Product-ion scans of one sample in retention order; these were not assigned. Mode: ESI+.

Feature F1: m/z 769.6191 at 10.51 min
| m/z | rel. int. |
|---|---|
| 101.0731 | 49 |
| 102.0733 | 25 |
| 165.0142 | 25 |
| 229.0193 | 25 |
| 233.0779 | 26 |
| 253.1527 | 42 |
| 277.1836 | 31 |
| 331.7288 | 36 |
| 337.1123 | 62 |
| 339.2507 | 27 |
| 369.2397 | 24 |
| 385.2274 | 29 |
| 441.3103 | 24 |
| 487.3201 | 51 |
| 496.3338 | 26 |
| 559.5177 | 38 |
| 699.9678 | 25 |
| 700.8268 | 26 |
| 720.4965 | 31 |
| 735.4901 | 32 |
| 765.5406 | 31 |
| 766.0411 | 54 |
| 766.6744 | 35 |
| 767.5084 | 67 |
| 767.6298 | 29 |
| 767.7747 | 26 |
| 768.0498 | 36 |
| 769.6174 | 999 |

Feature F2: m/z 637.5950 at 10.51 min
| m/z | rel. int. |
|---|---|
| 101.0702 | 999 |
| 109.0997 | 41 |
| 117.0870 | 54 |
| 140.9741 | 52 |
| 158.9610 | 67 |
| 226.9474 | 44 |
| 239.0382 | 47 |
| 244.1651 | 54 |
| 282.2822 | 147 |
| 283.2716 | 74 |
| 309.2781 | 45 |
| 311.2971 | 90 |
| 337.1067 | 61 |
| 365.1267 | 96 |
| 366.1355 | 71 |
| 429.2768 | 64 |
| 537.5300 | 160 |
| 545.3699 | 41 |
| 623.4173 | 55 |
| 633.7267 | 41 |
| 634.0930 | 44 |
| 634.4204 | 49 |
| 634.7608 | 41 |
| 634.9355 | 42 |
| 635.1763 | 42 |
| 635.3694 | 51 |
| 635.4353 | 81 |
| 635.5090 | 41 |

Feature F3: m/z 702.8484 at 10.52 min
| m/z | rel. int. |
|---|---|
| 81.0289 | 245 |
| 87.0431 | 630 |
| 101.0940 | 193 |
| 117.0898 | 515 |
| 175.1321 | 364 |
| 215.1455 | 214 |
| 247.8225 | 185 |
| 267.1812 | 373 |
| 273.1830 | 207 |
| 313.1984 | 289 |
| 325.2182 | 180 |
| 331.2159 | 222 |
| 365.1383 | 999 |
| 380.2491 | 195 |
| 389.2496 | 217 |
| 409.2672 | 277 |
| 429.2814 | 188 |
| 438.2932 | 308 |
| 445.2805 | 193 |
| 467.3102 | 246 |
| 467.8111 | 243 |
| 496.3244 | 274 |
| 563.3788 | 233 |
| 622.4229 | 212 |
| 679.4560 | 253 |
| 699.4789 | 901 |
| 699.9745 | 354 |
| 700.4818 | 180 |

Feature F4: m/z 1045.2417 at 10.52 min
| m/z | rel. int. |
|---|---|
| 81.0296 | 254 |
| 87.0425 | 864 |
| 117.0891 | 534 |
| 157.1014 | 161 |
| 186.1236 | 200 |
| 200.1299 | 165 |
| 203.1264 | 400 |
| 215.1247 | 177 |
| 226.9499 | 154 |
| 270.8416 | 181 |
| 505.3297 | 327 |
| 563.3823 | 296 |
| 621.4274 | 211 |
| 677.4449 | 158 |
| 679.4659 | 334 |
| 737.4988 | 154 |
| 738.5183 | 238 |
| 795.5327 | 231 |
| 805.5206 | 177 |
| 835.5693 | 158 |
| 961.1542 | 181 |
| 1024.1982 | 561 |
| 1024.7047 | 484 |
| 1025.1937 | 158 |
| 1027.7023 | 177 |
| 1041.7648 | 292 |
| 1042.2898 | 238 |
| 1045.2383 | 999 |

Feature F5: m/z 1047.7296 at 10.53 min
| m/z | rel. int. |
|---|---|
| 87.0439 | 45 |
| 99.0793 | 14 |
| 117.0908 | 19 |
| 203.1276 | 26 |
| 291.2166 | 19 |
| 299.0792 | 13 |
| 337.1083 | 17 |
| 447.2955 | 26 |
| 545.3792 | 14 |
| 679.4529 | 33 |
| 795.5367 | 15 |
| 796.5485 | 14 |
| 853.5830 | 17 |
| 911.6552 | 13 |
| 912.6409 | 15 |
| 969.6479 | 16 |
| 1018.6914 | 13 |
| 1023.7037 | 29 |
| 1024.1499 | 12 |
| 1024.2039 | 36 |
| 1025.2056 | 12 |
| 1044.2252 | 97 |
| 1044.7312 | 100 |
| 1044.9551 | 18 |
| 1045.2460 | 235 |
| 1045.5809 | 17 |
| 1045.7504 | 133 |
| 1047.7256 | 999 |

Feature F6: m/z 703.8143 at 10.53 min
| m/z | rel. int. |
|---|---|
| 81.0300 | 163 |
| 87.0423 | 374 |
| 99.0789 | 285 |
| 117.0910 | 342 |
| 175.1301 | 234 |
| 215.1434 | 195 |
| 229.1425 | 107 |
| 258.1656 | 111 |
| 305.8682 | 167 |
| 325.2260 | 127 |
| 344.9023 | 118 |
| 365.1353 | 999 |
| 366.1393 | 142 |
| 371.2445 | 169 |
| 380.2494 | 106 |
| 389.2536 | 208 |
| 496.8390 | 154 |
| 505.3327 | 275 |
| 525.3510 | 150 |
| 554.3761 | 109 |
| 621.4269 | 109 |
| 679.4572 | 237 |
| 699.9799 | 181 |
| 700.4828 | 318 |
| 702.1638 | 110 |
| 703.8209 | 190 |

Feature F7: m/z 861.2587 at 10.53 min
| m/z | rel. int. |
|---|---|
| 351.2388 | 34 |
| 389.2536 | 35 |
| 438.2905 | 65 |
| 447.2894 | 44 |
| 554.3724 | 35 |
| 554.8837 | 38 |
| 559.5209 | 62 |
| 583.3933 | 42 |
| 612.4008 | 58 |
| 641.4329 | 33 |
| 679.4766 | 44 |
| 737.5071 | 34 |
| 802.8918 | 54 |
| 803.2359 | 32 |
| 803.5532 | 90 |
| 803.8929 | 57 |
| 853.5914 | 43 |
| 854.5798 | 45 |
| 857.6677 | 492 |
| 858.2878 | 39 |
| 858.5132 | 33 |
| 858.5933 | 47 |
| 858.6745 | 243 |
| 858.9619 | 59 |
| 859.2735 | 189 |
| 859.6146 | 275 |
| 859.6725 | 91 |
| 861.2673 | 999 |

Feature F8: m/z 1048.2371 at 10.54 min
| m/z | rel. int. |
|---|---|
| 87.0433 | 34 |
| 117.0875 | 12 |
| 145.0846 | 19 |
| 175.1293 | 15 |
| 313.2017 | 13 |
| 563.3831 | 12 |
| 679.4611 | 33 |
| 737.5090 | 21 |
| 738.5132 | 12 |
| 803.2147 | 12 |
| 853.5959 | 35 |
| 904.7372 | 12 |
| 911.6339 | 21 |
| 1023.7216 | 21 |
| 1024.1943 | 54 |
| 1024.7087 | 14 |
| 1025.2455 | 12 |
| 1044.2244 | 81 |
| 1044.7321 | 133 |
| 1045.2468 | 152 |
| 1045.6407 | 18 |
| 1045.7468 | 133 |
| 1045.8384 | 26 |
| 1046.2605 | 127 |
| 1046.4512 | 12 |
| 1046.5255 | 22 |
| 1046.7063 | 538 |
| 1048.2297 | 999 |

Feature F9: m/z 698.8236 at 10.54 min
| m/z | rel. int. |
|---|---|
| 81.0314 | 541 |
| 87.0430 | 922 |
| 117.0901 | 681 |
| 175.1323 | 932 |
| 186.1238 | 463 |
| 215.1432 | 347 |
| 267.1782 | 502 |
| 302.2062 | 347 |
| 325.2242 | 623 |
| 380.2510 | 376 |
| 409.2639 | 372 |
| 438.2909 | 777 |
| 448.3084 | 386 |
| 496.3360 | 724 |
| 505.3357 | 999 |
| 525.3477 | 362 |
| 554.3861 | 405 |
| 559.5239 | 681 |
| 560.5204 | 434 |
| 563.3788 | 647 |
| 621.4135 | 478 |
| 661.4505 | 550 |
| 679.4622 | 381 |
| 695.2231 | 767 |
| 695.4795 | 820 |
| 696.4748 | 507 |
| 696.6538 | 338 |
| 696.7986 | 497 |

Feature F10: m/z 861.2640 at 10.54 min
| m/z | rel. int. |
|---|---|
| 99.0797 | 45 |
| 101.0946 | 41 |
| 117.0902 | 33 |
| 175.1312 | 91 |
| 389.2520 | 65 |
| 496.3340 | 39 |
| 524.3488 | 30 |
| 525.3415 | 60 |
| 525.8498 | 35 |
| 559.5229 | 56 |
| 583.4031 | 77 |
| 583.8940 | 32 |
| 612.9191 | 46 |
| 641.9462 | 29 |
| 737.4871 | 38 |
| 795.5193 | 32 |
| 802.8976 | 45 |
| 803.2157 | 38 |
| 803.5555 | 46 |
| 853.6029 | 89 |
| 857.5831 | 39 |
| 857.6679 | 413 |
| 858.0847 | 33 |
| 858.2878 | 43 |
| 858.6796 | 310 |
| 859.2729 | 131 |
| 859.6163 | 179 |
| 861.2678 | 999 |

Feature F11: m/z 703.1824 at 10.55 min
| m/z | rel. int. |
|---|---|
| 81.0298 | 245 |
| 87.0426 | 433 |
| 99.0788 | 230 |
| 101.0964 | 222 |
| 117.0902 | 451 |
| 175.1321 | 289 |
| 186.1250 | 260 |
| 203.1269 | 237 |
| 233.1748 | 263 |
| 247.8307 | 207 |
| 267.1836 | 284 |
| 305.8695 | 290 |
| 325.2190 | 425 |
| 331.2168 | 225 |
| 365.1346 | 999 |
| 383.2509 | 236 |
| 389.2496 | 338 |
| 438.2864 | 224 |
| 447.2989 | 308 |
| 467.3090 | 280 |
| 496.3361 | 231 |
| 505.3405 | 421 |
| 621.4172 | 293 |
| 679.4562 | 362 |
| 698.8279 | 260 |
| 699.1645 | 201 |
| 699.4794 | 478 |
| 699.9766 | 337 |

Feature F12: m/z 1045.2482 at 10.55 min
| m/z | rel. int. |
|---|---|
| 87.0428 | 594 |
| 117.0883 | 282 |
| 157.1046 | 168 |
| 233.1742 | 148 |
| 291.2172 | 101 |
| 447.2906 | 136 |
| 505.3337 | 282 |
| 563.3691 | 304 |
| 564.3839 | 129 |
| 619.4160 | 109 |
| 621.4304 | 131 |
| 679.4625 | 235 |
| 737.4976 | 265 |
| 738.4897 | 131 |
| 795.5374 | 176 |
| 853.5739 | 228 |
| 911.6411 | 151 |
| 919.3057 | 104 |
| 950.4548 | 131 |
| 969.6747 | 148 |
| 996.3384 | 101 |
| 1024.1951 | 195 |
| 1024.7292 | 129 |
| 1029.7356 | 119 |
| 1042.2343 | 215 |
| 1042.7477 | 148 |
| 1043.2744 | 190 |
| 1045.2490 | 999 |

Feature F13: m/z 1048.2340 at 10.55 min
| m/z | rel. int. |
|---|---|
| 87.0434 | 32 |
| 117.0909 | 17 |
| 175.1313 | 17 |
| 233.1790 | 16 |
| 313.1991 | 11 |
| 505.3400 | 14 |
| 563.3773 | 19 |
| 737.5097 | 27 |
| 795.5417 | 27 |
| 853.5883 | 21 |
| 854.5818 | 19 |
| 911.6249 | 21 |
| 912.6163 | 17 |
| 969.6611 | 18 |
| 1023.6932 | 24 |
| 1024.6791 | 13 |
| 1037.2231 | 11 |
| 1038.2712 | 12 |
| 1044.2310 | 86 |
| 1044.6290 | 12 |
| 1044.7346 | 105 |
| 1045.1547 | 11 |
| 1045.2405 | 165 |
| 1045.5961 | 13 |
| 1045.7513 | 175 |
| 1046.2551 | 105 |
| 1046.7068 | 473 |
| 1048.2302 | 999 |

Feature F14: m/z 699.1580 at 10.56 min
| m/z | rel. int. |
|---|---|
| 87.0435 | 367 |
| 99.0796 | 743 |
| 115.0755 | 417 |
| 117.0900 | 831 |
| 157.1205 | 314 |
| 175.1351 | 705 |
| 233.1721 | 678 |
| 267.1817 | 417 |
| 273.1884 | 701 |
| 305.8730 | 337 |
| 325.2173 | 329 |
| 331.2172 | 333 |
| 351.2194 | 364 |
| 380.2494 | 398 |
| 383.2624 | 329 |
| 409.2699 | 440 |
| 438.2868 | 999 |
| 438.7939 | 440 |
| 447.2881 | 348 |
| 467.3083 | 390 |
| 496.3260 | 417 |
| 505.3351 | 639 |
| 525.3492 | 318 |
| 612.4285 | 348 |
| 621.4197 | 712 |
| 679.4718 | 421 |
| 695.4869 | 440 |
| 696.4788 | 498 |

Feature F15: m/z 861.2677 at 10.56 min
| m/z | rel. int. |
|---|---|
| 87.0426 | 23 |
| 117.0918 | 77 |
| 157.1181 | 26 |
| 467.3083 | 35 |
| 496.3428 | 31 |
| 496.8367 | 33 |
| 525.3500 | 35 |
| 525.8611 | 24 |
| 554.3682 | 43 |
| 579.3918 | 24 |
| 612.4049 | 31 |
| 621.4207 | 29 |
| 641.4384 | 35 |
| 699.4756 | 42 |
| 795.5421 | 46 |
| 802.8826 | 43 |
| 803.2273 | 48 |
| 803.5399 | 36 |
| 803.8947 | 43 |
| 853.5925 | 42 |
| 854.6125 | 25 |
| 857.6727 | 280 |
| 858.5575 | 31 |
| 858.6725 | 211 |
| 858.9357 | 50 |
| 859.2794 | 156 |
| 859.6143 | 274 |
| 861.2667 | 999 |

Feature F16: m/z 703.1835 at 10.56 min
| m/z | rel. int. |
|---|---|
| 99.0788 | 321 |
| 117.0899 | 444 |
| 175.1313 | 358 |
| 186.1236 | 192 |
| 215.1446 | 236 |
| 233.1732 | 317 |
| 244.1678 | 179 |
| 247.8288 | 291 |
| 273.1870 | 173 |
| 313.1993 | 203 |
| 363.9190 | 215 |
| 365.1367 | 999 |
| 366.1409 | 198 |
| 380.2489 | 217 |
| 389.2540 | 292 |
| 409.2674 | 173 |
| 447.2937 | 280 |
| 467.3116 | 238 |
| 496.3281 | 279 |
| 505.3297 | 213 |
| 554.3716 | 186 |
| 563.3784 | 276 |
| 621.4256 | 224 |
| 679.4631 | 369 |
| 680.4619 | 230 |
| 699.4658 | 308 |
| 699.9741 | 484 |
| 700.4775 | 249 |

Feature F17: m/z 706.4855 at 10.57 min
| m/z | rel. int. |
|---|---|
| 81.0295 | 17 |
| 99.0787 | 25 |
| 117.0905 | 32 |
| 157.1232 | 16 |
| 175.1328 | 21 |
| 186.1233 | 18 |
| 233.1726 | 18 |
| 267.1758 | 16 |
| 273.1844 | 16 |
| 305.8743 | 22 |
| 325.2212 | 17 |
| 363.9127 | 17 |
| 365.1362 | 142 |
| 366.1392 | 30 |
| 389.2522 | 26 |
| 409.2699 | 19 |
| 438.2879 | 22 |
| 447.2925 | 19 |
| 467.3082 | 23 |
| 467.8086 | 16 |
| 505.3303 | 17 |
| 621.4156 | 22 |
| 679.4599 | 25 |
| 699.1612 | 16 |
| 703.8052 | 18 |
| 704.4947 | 60 |
| 704.8347 | 79 |
| 706.4858 | 999 |

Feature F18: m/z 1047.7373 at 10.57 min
| m/z | rel. int. |
|---|---|
| 87.0416 | 47 |
| 99.0785 | 12 |
| 157.1203 | 11 |
| 175.1309 | 13 |
| 203.1245 | 32 |
| 447.2930 | 17 |
| 505.3315 | 13 |
| 563.3826 | 20 |
| 621.4376 | 16 |
| 679.4644 | 28 |
| 706.4794 | 13 |
| 737.4915 | 16 |
| 795.5612 | 29 |
| 796.5533 | 17 |
| 854.5846 | 13 |
| 911.6231 | 30 |
| 969.6680 | 13 |
| 1023.7112 | 27 |
| 1024.1945 | 26 |
| 1024.7427 | 14 |
| 1027.7024 | 15 |
| 1044.0210 | 12 |
| 1044.2200 | 43 |
| 1044.7313 | 59 |
| 1045.2518 | 156 |
| 1045.7549 | 158 |
| 1046.1869 | 17 |
| 1047.7290 | 999 |

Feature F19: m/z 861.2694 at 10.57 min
| m/z | rel. int. |
|---|---|
| 87.0426 | 35 |
| 117.0892 | 46 |
| 342.2205 | 37 |
| 389.2449 | 37 |
| 409.2618 | 35 |
| 438.2873 | 44 |
| 447.2908 | 31 |
| 467.3209 | 49 |
| 525.3535 | 32 |
| 554.3804 | 76 |
| 583.3937 | 55 |
| 603.3903 | 31 |
| 612.4382 | 36 |
| 670.4646 | 35 |
| 795.5471 | 55 |
| 796.5367 | 37 |
| 802.8922 | 72 |
| 803.2229 | 98 |
| 803.5723 | 33 |
| 857.5228 | 32 |
| 857.6663 | 288 |
| 858.6204 | 55 |
| 858.6721 | 211 |
| 858.9098 | 31 |
| 859.2869 | 122 |
| 859.6166 | 227 |
| 859.6750 | 86 |
| 861.2675 | 999 |

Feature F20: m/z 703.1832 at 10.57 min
| m/z | rel. int. |
|---|---|
| 87.0435 | 251 |
| 99.0784 | 218 |
| 115.0748 | 186 |
| 117.0907 | 362 |
| 157.1204 | 223 |
| 175.1304 | 216 |
| 215.1472 | 216 |
| 233.1745 | 262 |
| 267.1770 | 234 |
| 305.8730 | 388 |
| 325.2165 | 256 |
| 331.2128 | 202 |
| 351.2268 | 185 |
| 365.1350 | 999 |
| 389.2537 | 321 |
| 409.2670 | 279 |
| 438.2888 | 289 |
| 447.2930 | 536 |
| 467.3152 | 343 |
| 467.8148 | 254 |
| 496.3297 | 225 |
| 505.3374 | 449 |
| 525.3582 | 278 |
| 563.3699 | 307 |
| 621.4184 | 328 |
| 679.4575 | 249 |
| 699.4761 | 507 |
| 699.9760 | 337 |

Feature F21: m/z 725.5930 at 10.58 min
| m/z | rel. int. |
|---|---|
| 87.0422 | 119 |
| 117.0917 | 97 |
| 247.8306 | 52 |
| 381.1278 | 55 |
| 467.3084 | 51 |
| 664.4519 | 71 |
| 667.4730 | 46 |
| 685.2933 | 54 |
| 685.4387 | 999 |
| 686.4353 | 586 |
| 687.4415 | 140 |
| 691.4352 | 51 |
| 691.8137 | 47 |
| 704.4442 | 42 |
| 705.4600 | 53 |
| 706.0978 | 74 |
| 706.1528 | 310 |
| 706.4873 | 462 |
| 706.7610 | 51 |
| 706.8282 | 162 |
| 707.1682 | 90 |
| 707.4915 | 79 |
| 722.4890 | 53 |
| 722.5380 | 61 |
| 723.5297 | 67 |
| 723.5667 | 71 |
| 724.0035 | 61 |
| 725.5905 | 881 |

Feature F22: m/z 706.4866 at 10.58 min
| m/z | rel. int. |
|---|---|
| 81.0297 | 25 |
| 87.0444 | 25 |
| 99.0786 | 20 |
| 117.0898 | 28 |
| 175.1323 | 23 |
| 186.1237 | 16 |
| 233.1746 | 15 |
| 247.8299 | 14 |
| 267.1775 | 34 |
| 305.8755 | 21 |
| 325.2169 | 15 |
| 363.9099 | 21 |
| 365.1356 | 110 |
| 366.1393 | 24 |
| 389.2525 | 15 |
| 409.2694 | 18 |
| 438.2895 | 14 |
| 447.2961 | 15 |
| 467.3089 | 27 |
| 496.3266 | 17 |
| 505.3341 | 17 |
| 563.3751 | 15 |
| 621.4199 | 25 |
| 679.4632 | 20 |
| 699.1629 | 19 |
| 704.4970 | 46 |
| 704.8332 | 72 |
| 706.4864 | 999 |

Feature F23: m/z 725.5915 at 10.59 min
| m/z | rel. int. |
|---|---|
| 101.0711 | 36 |
| 115.0741 | 39 |
| 172.9441 | 36 |
| 201.0449 | 33 |
| 244.1471 | 47 |
| 337.1057 | 43 |
| 444.7401 | 40 |
| 495.2680 | 63 |
| 642.4566 | 37 |
| 663.4466 | 37 |
| 664.4462 | 38 |
| 685.4369 | 999 |
| 686.4337 | 486 |
| 687.4482 | 175 |
| 705.4562 | 43 |
| 706.1495 | 236 |
| 706.4862 | 203 |
| 706.8232 | 208 |
| 707.1501 | 156 |
| 722.5101 | 57 |
| 722.5743 | 38 |
| 723.1594 | 65 |
| 723.5322 | 74 |
| 723.6250 | 47 |
| 723.8257 | 44 |
| 724.0013 | 45 |
| 724.0322 | 58 |
| 725.5915 | 750 |

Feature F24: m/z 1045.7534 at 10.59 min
| m/z | rel. int. |
|---|---|
| 81.0291 | 74 |
| 87.0428 | 232 |
| 99.0796 | 98 |
| 117.0889 | 77 |
| 159.1377 | 70 |
| 175.1343 | 96 |
| 186.1203 | 78 |
| 203.1283 | 116 |
| 365.1381 | 77 |
| 389.2564 | 141 |
| 447.2940 | 112 |
| 505.3375 | 205 |
| 621.4172 | 190 |
| 679.4558 | 162 |
| 680.4716 | 95 |
| 737.5056 | 276 |
| 738.5121 | 71 |
| 795.5480 | 209 |
| 796.5506 | 78 |
| 853.5906 | 299 |
| 854.5883 | 82 |
| 911.6278 | 98 |
| 912.6262 | 91 |
| 969.6858 | 71 |
| 1023.7045 | 112 |
| 1043.7683 | 117 |
| 1044.2300 | 205 |
| 1045.7491 | 999 |

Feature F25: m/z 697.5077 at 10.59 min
| m/z | rel. int. |
|---|---|
| 87.0429 | 368 |
| 99.0785 | 242 |
| 117.0903 | 999 |
| 175.1306 | 545 |
| 228.8183 | 304 |
| 233.1760 | 560 |
| 247.8306 | 445 |
| 248.1658 | 445 |
| 267.1771 | 433 |
| 305.8716 | 451 |
| 313.2030 | 230 |
| 351.2321 | 298 |
| 389.2546 | 365 |
| 409.2708 | 271 |
| 438.2878 | 533 |
| 447.2940 | 548 |
| 467.3115 | 696 |
| 496.3300 | 598 |
| 505.3379 | 233 |
| 525.3475 | 404 |
| 525.8501 | 245 |
| 554.3726 | 227 |
| 563.3794 | 253 |
| 694.9711 | 501 |
| 695.2258 | 439 |
| 695.4795 | 875 |
| 695.7261 | 236 |
| 695.9848 | 368 |

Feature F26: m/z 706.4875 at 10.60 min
| m/z | rel. int. |
|---|---|
| 81.0305 | 17 |
| 87.0432 | 16 |
| 115.0748 | 15 |
| 117.0900 | 30 |
| 175.1332 | 16 |
| 186.1245 | 16 |
| 215.1432 | 16 |
| 247.8332 | 19 |
| 267.1791 | 25 |
| 273.1871 | 17 |
| 305.8745 | 18 |
| 325.2142 | 18 |
| 363.9165 | 15 |
| 365.1357 | 126 |
| 366.1399 | 25 |
| 389.2505 | 15 |
| 409.2657 | 23 |
| 438.2885 | 26 |
| 447.2901 | 20 |
| 467.3071 | 20 |
| 505.3367 | 20 |
| 525.3476 | 18 |
| 679.4646 | 21 |
| 698.8181 | 19 |
| 699.4899 | 17 |
| 704.4954 | 75 |
| 704.8322 | 82 |
| 706.4866 | 999 |

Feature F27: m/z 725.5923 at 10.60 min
| m/z | rel. int. |
|---|---|
| 233.1830 | 61 |
| 337.1150 | 79 |
| 389.2496 | 45 |
| 401.2373 | 49 |
| 401.3071 | 46 |
| 524.3369 | 47 |
| 663.4389 | 57 |
| 685.4351 | 999 |
| 686.3591 | 54 |
| 686.4402 | 626 |
| 687.4340 | 191 |
| 705.4764 | 62 |
| 705.8052 | 66 |
| 706.1489 | 433 |
| 706.4867 | 431 |
| 706.5513 | 45 |
| 706.8174 | 276 |
| 707.1628 | 177 |
| 707.4953 | 61 |
| 722.0143 | 49 |
| 722.4999 | 93 |
| 722.5833 | 88 |
| 723.4456 | 45 |
| 723.4962 | 120 |
| 723.5339 | 71 |
| 723.5975 | 116 |
| 723.8349 | 46 |
| 725.5911 | 954 |

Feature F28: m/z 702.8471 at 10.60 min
| m/z | rel. int. |
|---|---|
| 81.0299 | 486 |
| 99.0784 | 515 |
| 101.0950 | 395 |
| 117.0902 | 651 |
| 175.1327 | 439 |
| 233.1758 | 329 |
| 244.1664 | 399 |
| 247.8309 | 441 |
| 248.1658 | 435 |
| 267.1778 | 651 |
| 305.8753 | 380 |
| 325.2198 | 431 |
| 365.1371 | 963 |
| 389.2514 | 577 |
| 409.2664 | 791 |
| 438.2923 | 821 |
| 438.7949 | 331 |
| 447.2933 | 624 |
| 467.3134 | 445 |
| 496.3256 | 403 |
| 505.3357 | 999 |
| 525.3538 | 435 |
| 525.8565 | 399 |
| 554.3790 | 380 |
| 563.3810 | 507 |
| 621.4213 | 741 |
| 679.4628 | 664 |
| 699.4832 | 545 |

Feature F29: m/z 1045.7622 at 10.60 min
| m/z | rel. int. |
|---|---|
| 87.0449 | 95 |
| 117.0893 | 149 |
| 175.1301 | 121 |
| 177.1188 | 71 |
| 215.1483 | 71 |
| 255.1586 | 65 |
| 447.2925 | 68 |
| 563.3787 | 127 |
| 603.4077 | 99 |
| 621.4296 | 75 |
| 679.4612 | 103 |
| 737.5012 | 115 |
| 795.5457 | 145 |
| 853.5831 | 160 |
| 854.5972 | 104 |
| 861.2515 | 76 |
| 911.6276 | 99 |
| 969.6782 | 118 |
| 970.6672 | 75 |
| 1024.2039 | 67 |
| 1027.7288 | 104 |
| 1028.7174 | 135 |
| 1042.2366 | 127 |
| 1042.7529 | 106 |
| 1042.8011 | 72 |
| 1043.2634 | 156 |
| 1044.2195 | 149 |
| 1045.7627 | 999 |

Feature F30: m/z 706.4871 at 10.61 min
| m/z | rel. int. |
|---|---|
| 87.0430 | 17 |
| 99.0786 | 20 |
| 101.0954 | 20 |
| 117.0908 | 34 |
| 157.1212 | 16 |
| 175.1316 | 26 |
| 186.1241 | 22 |
| 215.1436 | 20 |
| 233.1780 | 20 |
| 244.1659 | 17 |
| 247.8316 | 15 |
| 273.1888 | 19 |
| 325.2202 | 17 |
| 365.1362 | 99 |
| 366.1407 | 24 |
| 389.2558 | 19 |
| 409.2654 | 16 |
| 438.2909 | 15 |
| 447.2941 | 21 |
| 496.3343 | 18 |
| 505.3330 | 21 |
| 563.3826 | 17 |
| 679.4605 | 28 |
| 698.8327 | 21 |
| 699.4915 | 15 |
| 704.5018 | 64 |
| 704.8340 | 69 |
| 706.4863 | 999 |

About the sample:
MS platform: maXis
Study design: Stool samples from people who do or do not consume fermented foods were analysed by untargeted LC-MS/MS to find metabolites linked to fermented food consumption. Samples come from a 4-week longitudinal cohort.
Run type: blank
Study: Danone fermentation study
Tags: fecal, fermentation, fermented foods
